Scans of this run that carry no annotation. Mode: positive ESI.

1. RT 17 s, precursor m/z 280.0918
| m/z | rel. int. |
|---|---|
| 86.0989 | 10 |
| 98.9141 | 2 |
| 104.1077 | 21 |
| 112.8966 | 8 |
| 130.0493 | 2 |
| 132.0756 | 10 |
| 133.0829 | 4 |
| 134.0175 | 3 |
| 136.0486 | 5 |
| 146.9810 | 10 |
| 154.0564 | 20 |
| 162.1161 | 4 |
| 173.1598 | 3 |
| 175.1212 | 3 |
| 176.9642 | 3 |
| 195.9799 | 3 |
| 196.8627 | 3 |
| 196.8857 | 3 |
| 198.8803 | 3 |
| 205.9280 | 3 |
| 207.0027 | 3 |
| 207.9866 | 8 |
| 212.8534 | 8 |
| 219.0293 | 13 |
| 220.9760 | 3 |
| 221.0195 | 55 |
| 222.9865 | 9 |
| 223.9656 | 2 |
| 231.9384 | 3 |
| 233.9416 | 3 |
| 234.2799 | 3 |
| 242.8737 | 4 |
| 245.9524 | 6 |
| 261.0686 | 3 |
| 264.9980 | 3 |
| 280.0953 | 100 |

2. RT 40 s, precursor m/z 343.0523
| m/z | rel. int. |
|---|---|
| 98.9850 | 8 |
| 110.9781 | 7 |
| 113.0338 | 28 |
| 133.0489 | 9 |
| 137.0481 | 6 |
| 143.9762 | 10 |
| 148.0406 | 8 |
| 167.0850 | 6 |
| 170.0377 | 7 |
| 187.0001 | 6 |
| 195.9965 | 6 |
| 197.0124 | 15 |
| 199.1514 | 11 |
| 209.0588 | 6 |
| 211.0110 | 9 |
| 211.9926 | 7 |
| 240.0227 | 6 |
| 244.9844 | 7 |
| 246.9857 | 7 |
| 254.1196 | 8 |
| 258.0331 | 7 |
| 259.0153 | 10 |
| 263.0501 | 6 |
| 269.0251 | 6 |
| 272.0302 | 9 |
| 273.0747 | 6 |
| 281.0413 | 20 |
| 283.9990 | 6 |
| 299.0729 | 18 |
| 317.0026 | 7 |
| 319.0197 | 6 |
| 319.0888 | 6 |
| 323.0284 | 7 |
| 341.1268 | 8 |
| 341.1975 | 8 |
| 343.0532 | 100 |

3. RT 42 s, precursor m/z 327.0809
| m/z | rel. int. |
|---|---|
| 85.0665 | 9 |
| 107.0598 | 11 |
| 124.0366 | 11 |
| 136.0606 | 16 |
| 137.0453 | 21 |
| 138.0438 | 9 |
| 138.0624 | 10 |
| 142.1466 | 12 |
| 145.0637 | 12 |
| 164.9961 | 11 |
| 170.0434 | 11 |
| 173.9922 | 11 |
| 182.0105 | 8 |
| 198.0374 | 13 |
| 199.0406 | 9 |
| 205.0668 | 10 |
| 207.0100 | 12 |
| 211.0014 | 11 |
| 211.0802 | 8 |
| 212.0124 | 8 |
| 213.0730 | 13 |
| 219.0347 | 10 |
| 235.9894 | 8 |
| 243.0151 | 8 |
| 244.9525 | 10 |
| 257.0840 | 19 |
| 261.0136 | 9 |
| 265.0424 | 8 |
| 272.0338 | 12 |
| 275.1708 | 11 |
| 287.0107 | 9 |
| 296.0488 | 16 |
| 307.0132 | 10 |
| 309.0780 | 8 |
| 317.0486 | 9 |
| 327.0782 | 100 |

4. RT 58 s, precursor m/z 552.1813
| m/z | rel. int. |
|---|---|
| 133.9659 | 1 |
| 135.0330 | 6 |
| 137.0464 | 11 |
| 152.0569 | 100 |
| 153.0570 | 10 |
| 155.0843 | 2 |
| 159.0290 | 1 |
| 193.0023 | 2 |
| 224.0343 | 3 |
| 224.0526 | 2 |
| 268.1054 | 1 |
| 269.0597 | 2 |
| 269.0887 | 4 |
| 278.9840 | 2 |
| 281.0603 | 2 |
| 283.1123 | 2 |
| 284.0546 | 5 |
| 284.0988 | 72 |
| 285.1043 | 10 |
| 286.0144 | 2 |
| 286.0989 | 5 |
| 290.0596 | 3 |
| 292.0714 | 2 |
| 295.0635 | 2 |
| 298.0486 | 2 |
| 318.9564 | 1 |
| 329.0419 | 4 |
| 353.0202 | 2 |
| 355.9948 | 2 |
| 356.0794 | 6 |
| 357.0898 | 1 |
| 373.6803 | 2 |
| 386.0083 | 2 |
| 398.0858 | 1 |
| 422.1036 | 9 |
| 440.8436 | 2 |

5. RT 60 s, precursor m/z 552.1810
| m/z | rel. int. |
|---|---|
| 135.0320 | 4 |
| 137.0453 | 9 |
| 138.0520 | 2 |
| 152.0568 | 100 |
| 153.0580 | 5 |
| 154.0621 | 1 |
| 159.0352 | 1 |
| 174.9866 | 1 |
| 211.0204 | 1 |
| 224.0327 | 3 |
| 268.0998 | 2 |
| 284.0975 | 55 |
| 285.1094 | 10 |
| 311.0320 | 4 |
| 329.0377 | 5 |
| 351.1814 | 1 |
| 356.0778 | 5 |
| 389.1291 | 1 |
| 407.8500 | 1 |
| 422.0993 | 7 |
| 423.0275 | 2 |
| 425.3375 | 1 |
| 473.8393 | 1 |
| 499.0037 | 2 |
| 502.8872 | 1 |
| 503.0660 | 1 |

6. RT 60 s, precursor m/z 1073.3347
| m/z | rel. int. |
|---|---|
| 130.0496 | 2 |
| 137.0462 | 100 |
| 138.0489 | 16 |
| 152.0579 | 2 |
| 159.0322 | 3 |
| 186.9756 | 2 |
| 234.8053 | 2 |
| 269.0890 | 78 |
| 270.0908 | 11 |
| 291.0744 | 2 |
| 335.9862 | 3 |
| 402.1131 | 2 |
| 443.9924 | 2 |
| 461.0558 | 2 |
| 473.3455 | 3 |
| 500.0305 | 2 |
| 537.0997 | 2 |
| 537.1669 | 65 |
| 537.4130 | 2 |
| 538.1696 | 22 |
| 539.1737 | 5 |
| 568.1904 | 3 |
| 609.1277 | 2 |
| 616.9384 | 2 |
| 617.8636 | 2 |
| 678.9741 | 2 |
| 738.6274 | 3 |
| 789.9979 | 2 |
| 794.9582 | 2 |
| 801.1142 | 2 |
| 811.1909 | 3 |
| 850.0019 | 2 |
| 877.8151 | 2 |
| 892.6827 | 2 |
| 896.1499 | 2 |
| 923.0146 | 2 |

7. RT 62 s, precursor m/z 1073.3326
| m/z | rel. int. |
|---|---|
| 75.9178 | 1 |
| 136.0684 | 2 |
| 137.0461 | 100 |
| 138.0488 | 9 |
| 153.0615 | 3 |
| 255.1832 | 1 |
| 269.0882 | 56 |
| 270.0909 | 6 |
| 271.0907 | 3 |
| 285.9411 | 2 |
| 291.0659 | 2 |
| 331.0023 | 1 |
| 401.1346 | 1 |
| 428.0273 | 1 |
| 459.0354 | 2 |
| 517.0794 | 1 |
| 523.9747 | 1 |
| 536.1957 | 2 |
| 537.1053 | 2 |
| 537.1706 | 84 |
| 538.1242 | 2 |
| 538.1761 | 13 |
| 538.9927 | 1 |
| 539.1723 | 2 |
| 542.0691 | 1 |
| 559.1385 | 1 |
| 590.0775 | 1 |
| 617.5624 | 2 |
| 675.2142 | 1 |
| 722.0907 | 1 |
| 739.6021 | 1 |
| 897.1552 | 2 |
| 923.0082 | 2 |
| 991.9282 | 1 |
| 1014.9785 | 2 |
| 1070.2607 | 1 |

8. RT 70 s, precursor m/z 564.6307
| m/z | rel. int. |
|---|---|
| 136.0607 | 4 |
| 137.0450 | 100 |
| 138.0498 | 7 |
| 152.0546 | 16 |
| 208.9723 | 10 |
| 232.0432 | 6 |
| 244.0141 | 3 |
| 246.1116 | 3 |
| 268.1064 | 4 |
| 269.0907 | 12 |
| 274.9888 | 2 |
| 284.0651 | 5 |
| 284.1019 | 11 |
| 298.0472 | 6 |
| 299.0468 | 4 |
| 300.0505 | 3 |
| 311.0674 | 3 |
| 325.0242 | 3 |
| 326.0395 | 3 |
| 326.9494 | 4 |
| 327.0022 | 46 |
| 328.0026 | 9 |
| 329.0342 | 5 |
| 341.0238 | 5 |
| 344.0529 | 5 |
| 345.0123 | 25 |
| 349.0191 | 3 |
| 363.0754 | 6 |
| 364.0672 | 20 |
| 365.0715 | 6 |
| 422.1015 | 3 |
| 430.0982 | 25 |
| 431.0924 | 3 |
| 459.0448 | 10 |
| 476.0714 | 2 |
| 518.0368 | 3 |

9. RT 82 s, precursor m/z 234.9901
| m/z | rel. int. |
|---|---|
| 98.9751 | 10 |
| 115.0568 | 13 |
| 115.9473 | 9 |
| 116.9876 | 20 |
| 118.9601 | 11 |
| 132.9571 | 47 |
| 133.0735 | 12 |
| 142.9502 | 11 |
| 149.0164 | 15 |
| 150.9685 | 36 |
| 160.9910 | 17 |
| 161.9076 | 12 |
| 164.9927 | 15 |
| 167.0222 | 10 |
| 168.9698 | 12 |
| 174.9674 | 5 |
| 177.0108 | 25 |
| 181.0337 | 19 |
| 183.0174 | 12 |
| 191.9723 | 11 |
| 192.9782 | 100 |
| 193.1496 | 19 |
| 195.0231 | 43 |
| 206.0758 | 9 |
| 206.9884 | 9 |
| 207.0146 | 7 |
| 225.0224 | 7 |
| 226.1539 | 8 |

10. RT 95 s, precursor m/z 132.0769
| m/z | rel. int. |
|---|---|
| 77.9135 | 11 |
| 86.0984 | 36 |
| 87.1007 | 8 |
| 90.0584 | 9 |
| 113.9646 | 12 |
| 120.0257 | 8 |
| 132.0746 | 100 |

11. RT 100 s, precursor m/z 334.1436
| m/z | rel. int. |
|---|---|
| 84.0428 | 10 |
| 102.0387 | 4 |
| 129.1044 | 4 |
| 130.0460 | 12 |
| 131.0807 | 4 |
| 142.0512 | 6 |
| 144.0109 | 5 |
| 149.0588 | 4 |
| 150.0581 | 6 |
| 152.0693 | 4 |
| 157.0944 | 7 |
| 158.1041 | 4 |
| 162.0228 | 10 |
| 170.0602 | 4 |
| 175.0752 | 4 |
| 175.1138 | 4 |
| 185.0954 | 42 |
| 202.0798 | 7 |
| 208.1151 | 4 |
| 216.1006 | 9 |
| 240.1397 | 4 |
| 243.1323 | 5 |
| 246.0056 | 5 |
| 247.1122 | 39 |
| 248.1151 | 5 |
| 256.1040 | 4 |
| 267.1187 | 5 |
| 292.0493 | 15 |
| 297.0764 | 4 |
| 300.1607 | 4 |
| 303.0743 | 4 |
| 303.1521 | 4 |
| 332.1956 | 7 |
| 334.1449 | 100 |

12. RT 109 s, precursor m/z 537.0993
| m/z | rel. int. |
|---|---|
| 84.0453 | 17 |
| 86.0978 | 28 |
| 102.0537 | 17 |
| 117.0742 | 16 |
| 120.0788 | 12 |
| 126.1121 | 12 |
| 129.1018 | 60 |
| 136.0627 | 100 |
| 137.0639 | 13 |
| 146.0631 | 17 |
| 159.0537 | 12 |
| 171.0739 | 15 |
| 173.0930 | 14 |
| 185.0388 | 13 |
| 199.1136 | 15 |
| 201.1236 | 17 |
| 204.0929 | 15 |
| 262.1053 | 17 |
| 293.0939 | 20 |
| 308.0948 | 15 |
| 335.0777 | 21 |
| 428.0378 | 56 |
| 437.1536 | 50 |
| 464.1268 | 20 |
| 508.0023 | 98 |
| 509.0115 | 17 |
| 534.1761 | 20 |
| 534.7374 | 15 |
| 534.8804 | 13 |
| 535.2750 | 14 |
| 535.4007 | 12 |
| 535.5262 | 18 |
| 537.0982 | 87 |

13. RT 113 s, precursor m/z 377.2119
| m/z | rel. int. |
|---|---|
| 84.0816 | 80 |
| 86.0961 | 30 |
| 90.0551 | 90 |
| 115.0891 | 36 |
| 129.1003 | 40 |
| 136.0779 | 68 |
| 138.9605 | 30 |
| 145.0962 | 24 |
| 153.1015 | 27 |
| 156.0808 | 34 |
| 173.0935 | 30 |
| 191.1032 | 66 |
| 195.1182 | 29 |
| 197.1023 | 26 |
| 201.1229 | 24 |
| 223.9138 | 27 |
| 228.1350 | 43 |
| 229.0588 | 29 |
| 237.1337 | 27 |
| 244.1348 | 29 |
| 249.1558 | 65 |
| 250.1696 | 28 |
| 272.1712 | 70 |
| 277.1198 | 34 |
| 294.1808 | 24 |
| 300.1289 | 40 |
| 314.1873 | 29 |
| 332.6928 | 40 |
| 336.6584 | 25 |
| 342.6848 | 83 |
| 351.6721 | 26 |
| 360.1952 | 29 |
| 368.2059 | 52 |
| 368.7213 | 49 |
| 375.1555 | 33 |
| 377.2135 | 100 |

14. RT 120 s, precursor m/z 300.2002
| m/z | rel. int. |
|---|---|
| 84.0793 | 6 |
| 86.0060 | 5 |
| 88.0386 | 5 |
| 97.1052 | 4 |
| 102.0912 | 20 |
| 112.1148 | 5 |
| 115.0367 | 7 |
| 120.0830 | 7 |
| 122.0280 | 5 |
| 123.1163 | 18 |
| 128.1029 | 5 |
| 143.0906 | 8 |
| 144.0626 | 6 |
| 159.0617 | 10 |
| 164.1157 | 8 |
| 171.1105 | 5 |
| 178.0398 | 7 |
| 185.0880 | 6 |
| 186.0997 | 8 |
| 193.1357 | 10 |
| 194.1402 | 6 |
| 197.1006 | 7 |
| 202.1062 | 20 |
| 206.1486 | 5 |
| 209.0961 | 5 |
| 211.1164 | 6 |
| 213.0925 | 10 |
| 216.0472 | 5 |
| 216.1240 | 17 |
| 231.1733 | 5 |
| 234.1817 | 4 |
| 243.1555 | 6 |
| 245.1478 | 8 |
| 270.2010 | 7 |
| 293.1863 | 6 |
| 300.2000 | 100 |

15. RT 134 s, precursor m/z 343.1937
| m/z | rel. int. |
|---|---|
| 86.0064 | 7 |
| 86.0969 | 50 |
| 116.0380 | 10 |
| 116.0724 | 8 |
| 122.1055 | 7 |
| 128.0622 | 7 |
| 132.0066 | 11 |
| 134.0454 | 100 |
| 146.0523 | 6 |
| 153.0308 | 11 |
| 162.0543 | 7 |
| 162.0696 | 5 |
| 162.9848 | 6 |
| 183.1451 | 6 |
| 189.0074 | 8 |
| 190.0349 | 7 |
| 193.1331 | 12 |
| 201.1226 | 7 |
| 202.1200 | 7 |
| 206.1374 | 20 |
| 207.0287 | 7 |
| 211.1028 | 6 |
| 211.1466 | 13 |
| 212.1447 | 8 |
| 220.1331 | 8 |
| 229.1175 | 11 |
| 262.1021 | 8 |
| 276.3232 | 8 |
| 301.1042 | 5 |
| 309.1447 | 7 |
| 310.1018 | 7 |
| 315.2168 | 6 |
| 324.1939 | 13 |
| 326.1843 | 16 |
| 334.2001 | 12 |
| 341.2564 | 7 |

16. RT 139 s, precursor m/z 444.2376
| m/z | rel. int. |
|---|---|
| 86.0935 | 5 |
| 101.0694 | 8 |
| 120.0819 | 24 |
| 121.0839 | 5 |
| 125.0708 | 4 |
| 129.1047 | 29 |
| 130.0836 | 4 |
| 131.0863 | 4 |
| 133.0899 | 4 |
| 158.0971 | 4 |
| 171.1145 | 15 |
| 177.1062 | 7 |
| 181.0937 | 10 |
| 195.0856 | 4 |
| 200.1014 | 5 |
| 203.0666 | 4 |
| 216.0747 | 4 |
| 219.1011 | 4 |
| 221.1280 | 100 |
| 221.2066 | 5 |
| 245.1404 | 5 |
| 248.0921 | 4 |
| 249.1238 | 41 |
| 276.1739 | 4 |
| 294.1714 | 4 |
| 299.1435 | 4 |
| 320.1790 | 31 |
| 320.6812 | 28 |
| 350.7131 | 4 |
| 356.1899 | 4 |
| 380.1241 | 4 |
| 393.7128 | 5 |
| 424.6962 | 5 |
| 439.7494 | 4 |
| 441.2530 | 6 |
| 444.2382 | 27 |

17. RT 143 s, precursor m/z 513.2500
| m/z | rel. int. |
|---|---|
| 84.0452 | 33 |
| 84.0860 | 25 |
| 86.0955 | 68 |
| 102.0531 | 37 |
| 110.0745 | 39 |
| 120.0831 | 100 |
| 121.0800 | 26 |
| 129.1008 | 34 |
| 146.0621 | 59 |
| 174.0572 | 75 |
| 185.0913 | 78 |
| 200.0978 | 23 |
| 201.0863 | 25 |
| 218.1150 | 25 |
| 229.0952 | 24 |
| 231.1185 | 30 |
| 240.1299 | 29 |
| 249.1169 | 26 |
| 269.1423 | 23 |
| 270.1102 | 23 |
| 286.9833 | 29 |
| 298.8672 | 23 |
| 303.0972 | 83 |
| 336.7977 | 23 |
| 346.2065 | 45 |
| 359.2125 | 27 |
| 383.2305 | 27 |
| 397.2219 | 30 |
| 426.7214 | 78 |
| 450.1642 | 50 |
| 460.2246 | 48 |
| 469.2163 | 25 |
| 471.2155 | 29 |
| 477.2587 | 52 |
| 478.2501 | 41 |
| 504.7514 | 41 |

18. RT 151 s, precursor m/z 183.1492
| m/z | rel. int. |
|---|---|
| 97.9684 | 2 |
| 113.0589 | 3 |
| 113.9674 | 4 |
| 115.0508 | 2 |
| 123.0359 | 5 |
| 140.1071 | 4 |
| 141.9574 | 13 |
| 142.9605 | 4 |
| 143.9969 | 3 |
| 146.9785 | 4 |
| 149.0084 | 5 |
| 153.0072 | 4 |
| 155.1208 | 3 |
| 156.1391 | 78 |
| 157.1449 | 12 |
| 158.0112 | 3 |
| 158.9727 | 2 |
| 159.0517 | 5 |
| 159.9678 | 23 |
| 159.9937 | 3 |
| 161.9665 | 2 |
| 164.0369 | 2 |
| 170.9126 | 2 |
| 183.1475 | 100 |

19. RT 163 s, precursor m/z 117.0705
| m/z | rel. int. |
|---|---|
| 98.9878 | 17 |
| 115.0575 | 9 |
| 117.0700 | 100 |

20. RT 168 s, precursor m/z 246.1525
| m/z | rel. int. |
|---|---|
| 76.0196 | 4 |
| 83.0849 | 5 |
| 97.0631 | 5 |
| 101.0391 | 2 |
| 110.9876 | 5 |
| 115.0554 | 3 |
| 116.0567 | 3 |
| 123.0997 | 3 |
| 128.9504 | 5 |
| 142.1598 | 15 |
| 154.1602 | 3 |
| 157.0999 | 5 |
| 176.0000 | 2 |
| 202.1402 | 3 |
| 206.9851 | 3 |
| 223.0114 | 2 |
| 229.1231 | 5 |
| 239.7447 | 2 |
| 246.1546 | 100 |

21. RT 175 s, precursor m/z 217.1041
| m/z | rel. int. |
|---|---|
| 109.0806 | 68 |
| 140.1084 | 37 |
| 145.0294 | 100 |
| 151.9479 | 79 |
| 158.0119 | 45 |
| 168.0301 | 87 |
| 173.9843 | 34 |
| 181.0392 | 89 |
| 211.0303 | 58 |

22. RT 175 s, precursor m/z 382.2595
| m/z | rel. int. |
|---|---|
| 88.0759 | 8 |
| 111.0737 | 8 |
| 119.0844 | 8 |
| 133.0991 | 5 |
| 135.0016 | 7 |
| 152.0601 | 5 |
| 161.1334 | 11 |
| 165.0907 | 6 |
| 175.0736 | 4 |
| 184.9472 | 3 |
| 193.1044 | 8 |
| 217.8998 | 4 |
| 223.1004 | 5 |
| 232.1151 | 33 |
| 233.1153 | 7 |
| 283.0862 | 6 |
| 286.7339 | 4 |
| 288.0237 | 5 |
| 289.0992 | 6 |
| 305.0479 | 8 |
| 321.1420 | 9 |
| 338.8817 | 4 |
| 348.8574 | 7 |
| 360.9270 | 6 |
| 363.2519 | 10 |
| 382.2586 | 100 |

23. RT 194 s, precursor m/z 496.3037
| m/z | rel. int. |
|---|---|
| 98.9828 | 10 |
| 143.0742 | 17 |
| 171.1107 | 9 |
| 181.1608 | 9 |
| 182.0266 | 5 |
| 184.0630 | 7 |
| 185.0760 | 5 |
| 213.0288 | 9 |
| 228.9975 | 6 |
| 246.2280 | 7 |
| 260.9102 | 5 |
| 263.9564 | 12 |
| 278.1844 | 6 |
| 306.2791 | 9 |
| 307.2944 | 12 |
| 310.9925 | 7 |
| 333.9709 | 10 |
| 337.2819 | 35 |
| 338.2760 | 6 |
| 346.9800 | 7 |
| 363.1873 | 7 |
| 381.0209 | 6 |
| 407.1612 | 7 |
| 417.2372 | 7 |
| 433.0749 | 7 |
| 460.2788 | 6 |
| 468.9913 | 8 |
| 473.7928 | 8 |
| 478.2944 | 100 |
| 479.2556 | 14 |
| 480.2971 | 8 |
| 493.2769 | 5 |
| 494.2645 | 6 |
| 496.3081 | 10 |

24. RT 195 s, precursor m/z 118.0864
| m/z | rel. int. |
|---|---|
| 94.9413 | 11 |
| 118.0862 | 100 |

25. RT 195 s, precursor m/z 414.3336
| m/z | rel. int. |
|---|---|
| 84.0782 | 3 |
| 129.1043 | 13 |
| 130.0856 | 12 |
| 142.8871 | 2 |
| 147.1084 | 8 |
| 148.1144 | 3 |
| 186.1202 | 7 |
| 187.1022 | 3 |
| 195.0797 | 4 |
| 204.1100 | 2 |
| 204.1376 | 11 |
| 211.2014 | 6 |
| 217.0754 | 4 |
| 253.0025 | 3 |
| 261.1042 | 3 |
| 267.0910 | 3 |
| 268.2267 | 8 |
| 274.0445 | 3 |
| 281.8836 | 3 |
| 282.8295 | 3 |
| 285.9186 | 4 |
| 294.2758 | 4 |
| 295.2820 | 4 |
| 299.9605 | 3 |
| 300.1181 | 2 |
| 303.1131 | 3 |
| 315.9346 | 4 |
| 332.8780 | 3 |
| 336.2185 | 2 |
| 354.2162 | 6 |
| 368.8960 | 2 |
| 376.9135 | 2 |
| 395.2440 | 5 |
| 396.0483 | 5 |
| 412.2852 | 4 |
| 414.3323 | 100 |

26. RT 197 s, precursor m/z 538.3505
| m/z | rel. int. |
|---|---|
| 104.1083 | 21 |
| 130.0476 | 7 |
| 139.0729 | 7 |
| 154.0604 | 12 |
| 168.1044 | 11 |
| 181.0315 | 7 |
| 184.0740 | 100 |
| 184.1010 | 10 |
| 185.0713 | 8 |
| 187.0771 | 6 |
| 198.0563 | 6 |
| 224.0953 | 6 |
| 240.0065 | 6 |
| 249.7388 | 13 |
| 261.1250 | 8 |
| 264.2793 | 17 |
| 270.1858 | 7 |
| 367.7737 | 8 |
| 368.8231 | 7 |
| 373.1001 | 7 |
| 385.2245 | 8 |
| 410.9838 | 7 |
| 423.4243 | 9 |
| 429.1560 | 7 |
| 464.1115 | 7 |
| 491.7758 | 7 |
| 507.5064 | 16 |
| 520.3412 | 82 |
| 521.3542 | 20 |
| 523.2781 | 11 |
| 524.2802 | 13 |
| 535.8412 | 9 |
| 536.0629 | 12 |
| 536.2371 | 7 |
| 536.3468 | 6 |
| 538.3471 | 58 |

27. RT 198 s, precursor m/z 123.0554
| m/z | rel. int. |
|---|---|
| 96.2420 | 3 |
| 123.0550 | 100 |

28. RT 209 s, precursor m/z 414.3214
| m/z | rel. int. |
|---|---|
| 85.0290 | 7 |
| 95.0844 | 7 |
| 100.0835 | 10 |
| 103.0412 | 6 |
| 119.0877 | 16 |
| 121.0988 | 5 |
| 161.0915 | 6 |
| 164.9268 | 3 |
| 185.0942 | 9 |
| 205.0598 | 7 |
| 217.1986 | 9 |
| 239.0134 | 8 |
| 266.8952 | 8 |
| 273.7071 | 4 |
| 279.8887 | 5 |
| 283.2592 | 6 |
| 308.8898 | 5 |
| 341.7674 | 5 |
| 361.0130 | 5 |
| 361.1095 | 5 |
| 386.1577 | 6 |
| 389.7646 | 5 |
| 390.1696 | 5 |
| 390.8680 | 9 |
| 393.8443 | 4 |
| 397.1392 | 8 |
| 397.3008 | 4 |
| 409.9583 | 6 |
| 410.1905 | 4 |
| 412.0525 | 7 |
| 412.2326 | 8 |
| 412.2994 | 5 |
| 412.3650 | 6 |
| 414.3224 | 100 |

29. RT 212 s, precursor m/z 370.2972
| m/z | rel. int. |
|---|---|
| 85.0293 | 21 |
| 127.0734 | 6 |
| 132.0997 | 4 |
| 169.1005 | 5 |
| 191.1677 | 5 |
| 212.8683 | 5 |
| 228.8659 | 5 |
| 268.2646 | 100 |
| 269.2392 | 4 |
| 269.2661 | 22 |
| 294.9512 | 3 |
| 295.1732 | 3 |
| 298.0683 | 4 |
| 307.1635 | 2 |
| 309.8364 | 5 |
| 311.2148 | 7 |
| 323.0406 | 6 |
| 334.1179 | 6 |
| 337.8753 | 5 |
| 340.4158 | 3 |
| 342.8603 | 5 |
| 350.8406 | 6 |
| 355.1691 | 4 |
| 368.2470 | 3 |
| 368.2812 | 15 |
| 370.2964 | 81 |

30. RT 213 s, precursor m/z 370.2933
| m/z | rel. int. |
|---|---|
| 82.0732 | 4 |
| 85.0281 | 26 |
| 86.0321 | 11 |
| 93.8619 | 4 |
| 103.0412 | 4 |
| 134.9986 | 3 |
| 141.0900 | 4 |
| 144.0988 | 6 |
| 169.0266 | 4 |
| 175.1409 | 4 |
| 191.1827 | 4 |
| 193.0831 | 5 |
| 211.2109 | 3 |
| 227.9682 | 6 |
| 268.1272 | 2 |
| 268.2641 | 77 |
| 303.8522 | 4 |
| 311.2230 | 13 |
| 314.0294 | 2 |
| 317.1977 | 3 |
| 321.2045 | 4 |
| 324.1127 | 5 |
| 326.9560 | 4 |
| 328.0502 | 2 |
| 329.1812 | 3 |
| 331.0794 | 3 |
| 368.1657 | 3 |
| 368.2741 | 8 |
| 370.2956 | 100 |

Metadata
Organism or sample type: Mus musculus
MS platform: maXis
Preparation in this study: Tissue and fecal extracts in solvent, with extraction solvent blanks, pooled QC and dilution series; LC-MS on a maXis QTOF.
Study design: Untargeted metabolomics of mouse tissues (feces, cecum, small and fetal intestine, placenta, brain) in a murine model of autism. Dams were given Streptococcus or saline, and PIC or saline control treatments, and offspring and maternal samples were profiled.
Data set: CalTech murine model autism study
Accession: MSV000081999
